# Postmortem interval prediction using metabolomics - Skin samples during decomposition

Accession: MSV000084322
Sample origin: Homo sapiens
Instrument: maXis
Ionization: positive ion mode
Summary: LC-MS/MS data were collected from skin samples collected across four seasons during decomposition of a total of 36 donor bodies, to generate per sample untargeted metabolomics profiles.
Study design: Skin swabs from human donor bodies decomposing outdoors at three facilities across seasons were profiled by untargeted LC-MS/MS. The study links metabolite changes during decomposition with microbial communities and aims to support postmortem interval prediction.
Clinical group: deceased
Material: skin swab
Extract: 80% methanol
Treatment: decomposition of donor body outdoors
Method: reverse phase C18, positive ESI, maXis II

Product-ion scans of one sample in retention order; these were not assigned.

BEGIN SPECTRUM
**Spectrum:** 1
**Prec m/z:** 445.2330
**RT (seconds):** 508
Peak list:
445.2359	100.00
443.3370	78.81
443.3036	37.65
233.0700	31.64
315.0924	27.22
179.0544	21.20
275.0778	20.57
97.0942	18.98
333.0435	17.72
231.1504	17.09
316.0764	16.14
91.0558	15.82
236.2559	15.82
390.1748	15.50
151.1493	15.19
303.2411	14.87
335.1030	14.87
125.0308	14.56
192.1911	14.25
184.1077	13.29
331.2722	13.29
173.0922	12.98
213.1725	12.98
150.1019	12.02
399.3446	11.40
443.5016	11.40
235.0864	11.08
259.0118	11.08
402.3517	11.08
242.9048	8.86
429.3591	8.54
389.3230	7.91
428.3167	5.70
375.3736	3.48
END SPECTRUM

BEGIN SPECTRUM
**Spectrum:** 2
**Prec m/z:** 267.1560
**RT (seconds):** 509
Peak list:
250.1353	100.00
207.1458	81.53
183.1177	77.80
181.1178	68.56
249.1301	61.13
251.1769	59.27
142.0448	42.60
246.1208	25.93
END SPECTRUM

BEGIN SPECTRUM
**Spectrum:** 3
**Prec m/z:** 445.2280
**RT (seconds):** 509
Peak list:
445.2301	100.00
443.3266	41.11
179.0620	30.83
233.0831	26.49
177.1629	23.36
214.1729	22.12
97.0872	18.38
307.1396	17.44
315.0593	16.82
193.1454	15.26
249.1842	14.95
430.3409	14.95
231.0928	14.01
442.3705	13.71
189.0843	13.09
371.1435	13.09
245.1457	12.77
275.2581	12.77
390.4056	12.15
380.3287	11.52
429.3645	11.52
208.1310	10.59
337.0980	10.59
389.1185	9.97
397.3256	9.97
408.3983	9.97
407.4044	9.66
191.1609	6.54
389.1805	6.23
443.2342	5.29
END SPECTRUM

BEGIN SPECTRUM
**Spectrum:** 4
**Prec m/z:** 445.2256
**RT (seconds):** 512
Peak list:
443.3335	100.00
443.2884	66.81
386.9391	36.95
179.0676	34.59
169.0707	30.80
151.1216	30.33
206.1078	30.33
392.1673	29.39
201.1328	28.91
214.9977	28.44
232.9921	27.49
162.0961	27.02
173.0955	25.59
425.3841	25.12
389.1376	24.65
335.7397	23.21
385.3008	23.21
389.1682	23.21
400.3083	22.27
221.1048	21.80
259.0241	21.80
303.2364	21.32
237.1797	19.91
261.1297	18.96
127.0414	18.00
389.0175	18.00
260.0478	16.11
443.3852	16.11
427.3482	15.17
231.1399	14.22
326.1428	14.22
233.0760	13.27
429.3739	12.32
389.0602	11.84
438.3587	8.53
318.7168	8.06
END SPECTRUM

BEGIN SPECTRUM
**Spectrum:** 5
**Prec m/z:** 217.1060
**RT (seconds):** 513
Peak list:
217.1059	100.00
90.9781	10.96
END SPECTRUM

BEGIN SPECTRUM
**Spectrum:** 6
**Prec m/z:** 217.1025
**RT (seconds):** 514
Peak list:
217.1022	100.00
217.0583	22.47
216.0941	11.11
END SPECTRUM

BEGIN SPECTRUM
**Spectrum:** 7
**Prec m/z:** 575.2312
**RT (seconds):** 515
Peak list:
337.1074	100.00
365.1369	87.01
261.1052	43.87
277.2113	22.79
366.1171	19.78
365.0852	19.21
262.1071	17.14
365.0521	16.94
338.0672	15.26
366.1559	14.50
295.2325	14.12
293.2100	13.94
509.3809	13.75
101.0234	13.18
337.0288	12.43
161.1252	12.24
338.1064	12.05
277.1470	11.49
279.2032	11.49
289.1662	11.49
149.0553	11.30
337.0686	10.74
265.2458	10.55
233.0720	10.36
262.0801	10.36
265.1467	9.98
129.0693	9.61
125.0960	9.23
155.0622	9.23
195.1133	8.85
292.1791	8.29
573.4410	8.10
405.3843	7.53
557.4279	7.53
293.1800	7.34
294.1794	7.34
END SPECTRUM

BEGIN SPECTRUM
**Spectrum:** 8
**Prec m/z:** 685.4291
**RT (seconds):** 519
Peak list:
685.4328	100.00
291.2204	12.52
117.0917	10.35
599.4013	9.35
175.1310	8.68
309.2247	8.43
233.1701	8.10
445.3012	6.26
339.2852	5.93
366.1498	5.84
160.1351	5.59
191.1341	5.51
337.1083	4.93
660.4810	4.93
117.0757	4.84
291.1267	4.84
371.1540	4.76
367.2542	4.59
97.0536	4.51
465.3178	4.51
682.5026	4.51
365.2191	4.43
437.3456	4.43
430.2303	4.34
367.1550	4.26
429.3845	4.26
115.0724	4.17
305.0211	4.17
255.0649	4.09
313.1652	4.09
683.5062	4.09
339.1256	4.01
504.3268	3.92
261.1015	3.84
283.1111	3.84
318.2069	3.67
END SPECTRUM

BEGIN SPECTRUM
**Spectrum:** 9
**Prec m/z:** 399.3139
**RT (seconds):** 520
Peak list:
399.3093	100.00
397.3156	13.35
283.2458	10.94
337.0868	9.65
337.1261	9.28
298.2525	8.53
255.2009	7.42
281.2316	5.94
396.4142	4.82
371.2909	4.45
393.6900	3.52
END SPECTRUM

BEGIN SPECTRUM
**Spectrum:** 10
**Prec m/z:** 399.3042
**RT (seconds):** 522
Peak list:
399.3070	100.00
337.0936	11.94
383.2846	10.53
233.0315	8.34
246.1382	7.57
95.0858	7.19
255.0536	6.81
383.3293	6.68
338.1311	5.91
205.2014	5.52
397.3531	5.26
375.1893	4.62
END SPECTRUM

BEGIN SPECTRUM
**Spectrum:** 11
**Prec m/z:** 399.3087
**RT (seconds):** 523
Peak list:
337.1112	100.00
257.2050	92.55
379.3445	86.37
338.1147	58.02
299.2289	53.09
255.2108	51.85
163.0841	49.36
397.2641	48.15
295.2306	44.43
END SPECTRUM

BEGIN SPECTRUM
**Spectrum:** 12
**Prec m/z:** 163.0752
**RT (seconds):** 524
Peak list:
163.0771	100.00
163.1047	17.26
162.0927	7.49
END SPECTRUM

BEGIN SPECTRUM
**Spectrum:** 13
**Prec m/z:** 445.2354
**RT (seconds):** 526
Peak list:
445.2299	100.00
443.3344	29.25
315.0995	25.42
443.3030	25.17
389.1454	22.06
193.0819	17.26
319.2440	15.34
427.3596	15.34
430.3795	15.34
333.1075	14.39
204.1027	13.67
233.0618	11.75
95.0856	11.51
163.0656	11.51
199.1590	11.03
259.0594	11.03
390.1747	10.55
371.1553	10.31
177.0966	9.83
408.3987	9.35
135.1194	8.87
405.2931	8.63
366.1415	8.15
371.2260	8.15
259.0271	7.67
443.2256	6.00
207.2457	5.04
442.3714	4.56
244.1190	4.32
316.0984	3.60
END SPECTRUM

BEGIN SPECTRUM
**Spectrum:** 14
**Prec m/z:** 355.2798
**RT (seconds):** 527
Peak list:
355.2793	100.00
123.1176	10.55
225.1496	7.07
233.0930	6.14
284.2937	5.87
353.2500	5.61
274.1576	5.34
353.1952	5.34
89.1246	4.67
295.2284	4.27
338.2477	2.67
END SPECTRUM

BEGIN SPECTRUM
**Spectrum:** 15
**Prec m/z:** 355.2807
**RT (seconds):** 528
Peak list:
355.2795	100.00
233.0845	9.11
259.1747	7.55
285.8304	6.51
331.0221	6.38
315.1489	4.82
331.3263	4.30
END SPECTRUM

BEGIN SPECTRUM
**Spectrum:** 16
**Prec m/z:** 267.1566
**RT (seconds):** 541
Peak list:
267.1552	100.00
249.1385	15.11
185.0859	6.68
207.1295	6.42
END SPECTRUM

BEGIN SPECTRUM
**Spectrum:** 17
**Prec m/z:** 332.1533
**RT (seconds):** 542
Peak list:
149.0631	100.00
162.9124	17.30
151.0993	15.67
270.2747	14.87
150.0610	11.35
213.1349	10.81
315.3038	9.46
END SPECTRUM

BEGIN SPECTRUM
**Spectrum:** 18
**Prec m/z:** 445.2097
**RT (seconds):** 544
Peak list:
443.3373	100.00
443.2400	40.92
443.2926	36.85
211.2049	33.32
315.0771	33.32
389.1252	33.32
277.2140	32.75
278.0447	31.58
173.0964	30.41
243.1328	29.81
259.0155	29.81
132.1069	29.24
333.0820	28.64
179.0436	28.07
223.0609	26.90
233.0847	26.90
426.3615	25.73
159.0085	23.39
234.0650	22.80
307.1375	19.88
416.4296	14.03
189.1724	6.43
END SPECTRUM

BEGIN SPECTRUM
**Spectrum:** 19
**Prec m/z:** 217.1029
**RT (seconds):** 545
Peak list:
189.0792	100.00
157.0989	35.28
END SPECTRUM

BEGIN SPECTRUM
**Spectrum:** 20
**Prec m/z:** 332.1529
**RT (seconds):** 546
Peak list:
149.0589	100.00
90.9788	25.00
255.1535	18.84
106.0413	16.44
315.1834	16.44
289.1016	13.01
271.2630	11.65
150.0638	11.30
247.1315	8.56
99.1130	7.53
END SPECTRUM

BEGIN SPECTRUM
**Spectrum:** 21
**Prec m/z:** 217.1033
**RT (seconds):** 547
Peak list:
217.1064	100.00
122.0583	8.29
END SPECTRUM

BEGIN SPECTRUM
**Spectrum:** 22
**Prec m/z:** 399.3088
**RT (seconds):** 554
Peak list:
399.3090	100.00
163.0775	12.12
380.3759	9.09
383.3359	8.66
163.1477	8.37
222.2266	7.21
293.2451	6.78
397.3754	6.49
231.0440	6.35
261.0225	6.35
331.1055	5.92
337.1053	5.48
397.2177	5.48
102.0650	4.91
337.0391	4.04
379.3257	3.32
159.0734	2.60
END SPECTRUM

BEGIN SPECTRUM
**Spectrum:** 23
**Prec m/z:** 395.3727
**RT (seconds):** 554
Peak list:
395.3753	100.00
337.0982	37.92
149.1328	30.37
315.3078	20.97
188.1342	20.43
393.2005	19.63
337.0448	19.09
393.2999	18.54
131.0722	17.47
147.1240	16.66
157.0986	16.39
159.1129	14.51
247.2079	14.51
377.3282	14.51
145.0980	14.25
195.1203	13.44
339.1149	13.17
133.0898	11.83
291.1994	10.75
275.2712	10.49
111.1148	10.22
359.2771	10.22
341.3104	9.95
245.1805	9.68
377.2877	9.41
338.1082	8.60
353.9840	8.06
330.3181	7.53
338.0800	7.53
355.0305	6.72
337.2310	5.65
358.2362	5.11
221.1574	4.57
END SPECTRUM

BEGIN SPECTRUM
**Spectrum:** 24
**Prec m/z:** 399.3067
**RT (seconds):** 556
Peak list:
399.3043	100.00
337.1086	18.30
139.0782	13.17
397.3503	9.95
271.0648	9.52
395.9089	7.76
285.1426	7.61
205.1432	7.32
323.1372	6.88
116.1100	5.56
397.2445	4.10
397.3989	3.07
END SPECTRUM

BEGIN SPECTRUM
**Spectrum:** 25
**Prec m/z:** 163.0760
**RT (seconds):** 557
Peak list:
163.0728	100.00
105.0338	62.99
106.0348	32.50
136.0910	14.00
END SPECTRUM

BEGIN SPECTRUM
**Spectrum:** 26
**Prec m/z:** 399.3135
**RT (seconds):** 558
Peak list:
399.3077	100.00
337.0987	14.11
237.1831	7.43
397.3953	6.37
233.0861	5.62
153.1505	5.46
390.4152	3.64
337.0549	3.19
END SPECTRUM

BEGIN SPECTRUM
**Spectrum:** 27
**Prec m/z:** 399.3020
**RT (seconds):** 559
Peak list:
399.3073	100.00
163.0762	9.47
397.3071	9.11
261.1944	8.75
147.1204	7.50
337.1136	6.79
124.0702	3.21
329.2453	2.86
END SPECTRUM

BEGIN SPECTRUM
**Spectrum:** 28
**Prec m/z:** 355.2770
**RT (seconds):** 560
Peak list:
355.2796	100.00
353.2636	14.53
213.1400	11.72
297.2238	8.91
353.1898	8.25
222.0099	7.10
279.2465	6.60
268.9924	5.78
END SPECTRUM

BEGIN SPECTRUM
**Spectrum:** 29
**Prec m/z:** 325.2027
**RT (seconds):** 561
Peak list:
325.2031	100.00
250.0490	15.47
83.0827	15.20
261.8792	14.40
309.2184	12.00
310.7938	4.80
END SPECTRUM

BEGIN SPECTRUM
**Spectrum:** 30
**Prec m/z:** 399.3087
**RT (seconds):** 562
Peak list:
399.3112	100.00
397.3172	13.10
121.1033	11.57
163.0671	11.57
338.1033	9.30
337.0187	8.73
233.0817	8.16
355.1618	7.78
397.2259	7.59
259.1290	7.40
335.2002	7.02
379.3043	3.99
END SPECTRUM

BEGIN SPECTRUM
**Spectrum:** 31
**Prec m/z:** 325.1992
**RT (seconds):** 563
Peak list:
325.1970	100.00
289.1298	12.36
323.2239	10.07
305.1563	6.87
END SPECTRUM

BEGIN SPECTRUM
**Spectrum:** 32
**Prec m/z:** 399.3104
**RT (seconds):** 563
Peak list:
399.3137	100.00
397.3285	19.24
95.0843	8.32
221.0970	6.82
337.1021	6.82
337.0806	6.27
83.0666	5.05
288.0029	4.91
309.2612	4.91
298.2618	4.09
397.2370	3.41
295.1433	2.18
END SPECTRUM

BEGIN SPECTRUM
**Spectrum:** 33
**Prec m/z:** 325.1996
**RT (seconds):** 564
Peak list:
97.1015	100.00
96.0963	97.22
221.1057	58.34
212.9898	56.95
323.1963	51.39
END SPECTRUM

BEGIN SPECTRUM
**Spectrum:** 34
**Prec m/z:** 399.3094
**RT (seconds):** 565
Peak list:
399.3039	100.00
397.2677	9.19
207.1763	8.50
262.1194	8.37
397.3453	8.37
233.0756	7.96
225.1659	7.41
397.2029	6.99
337.1076	6.72
383.2549	6.04
249.1951	4.94
165.1243	4.80
203.0668	4.80
396.8473	4.53
261.2526	3.02
379.3413	2.88
375.7960	2.61
379.2457	1.51
END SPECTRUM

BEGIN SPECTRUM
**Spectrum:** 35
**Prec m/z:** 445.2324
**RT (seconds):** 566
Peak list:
445.2259	100.00
443.3279	61.18
182.1476	19.76
215.1727	15.06
279.1227	13.88
167.1019	12.47
371.1747	12.00
415.0613	9.65
389.1599	8.00
315.0881	7.06
401.1413	6.59
428.3358	6.35
343.1682	6.12
315.0750	4.94
389.4549	4.94
389.2134	4.71
END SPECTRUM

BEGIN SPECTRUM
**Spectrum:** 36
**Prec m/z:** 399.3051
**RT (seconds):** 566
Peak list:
399.3045	100.00
397.3326	17.10
233.0710	14.09
83.0873	8.75
165.0916	6.98
293.1956	6.02
317.2107	5.75
319.0909	5.75
163.0464	5.47
337.0936	5.20
397.2993	4.38
285.2452	3.69
397.2424	3.56
219.0946	2.46
END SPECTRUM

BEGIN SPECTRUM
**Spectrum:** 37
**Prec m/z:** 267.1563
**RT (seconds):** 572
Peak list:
267.1543	100.00
230.1124	17.25
95.0906	12.67
216.1028	10.03
251.1339	9.51
149.0839	9.33
214.9130	9.16
181.1750	8.62
249.1337	7.22
250.1468	7.22
169.0260	7.04
249.1594	7.04
228.2185	6.87
232.1490	3.34
END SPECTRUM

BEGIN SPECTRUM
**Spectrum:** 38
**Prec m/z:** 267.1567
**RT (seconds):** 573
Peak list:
267.1559	100.00
209.1036	5.23
208.1027	5.12
171.1087	4.27
251.2293	4.27
END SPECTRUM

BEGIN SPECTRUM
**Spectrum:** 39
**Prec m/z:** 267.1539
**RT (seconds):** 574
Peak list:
267.1545	100.00
125.0525	10.10
249.1512	9.85
233.0283	4.93
211.1495	4.80
92.0011	2.09
END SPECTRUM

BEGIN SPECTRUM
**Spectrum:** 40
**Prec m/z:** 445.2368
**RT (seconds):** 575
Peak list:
443.3260	100.00
337.0991	24.13
277.0250	21.83
234.0690	20.68
242.0799	19.15
132.9935	18.00
315.0955	17.23
443.2527	16.85
338.0239	16.09
END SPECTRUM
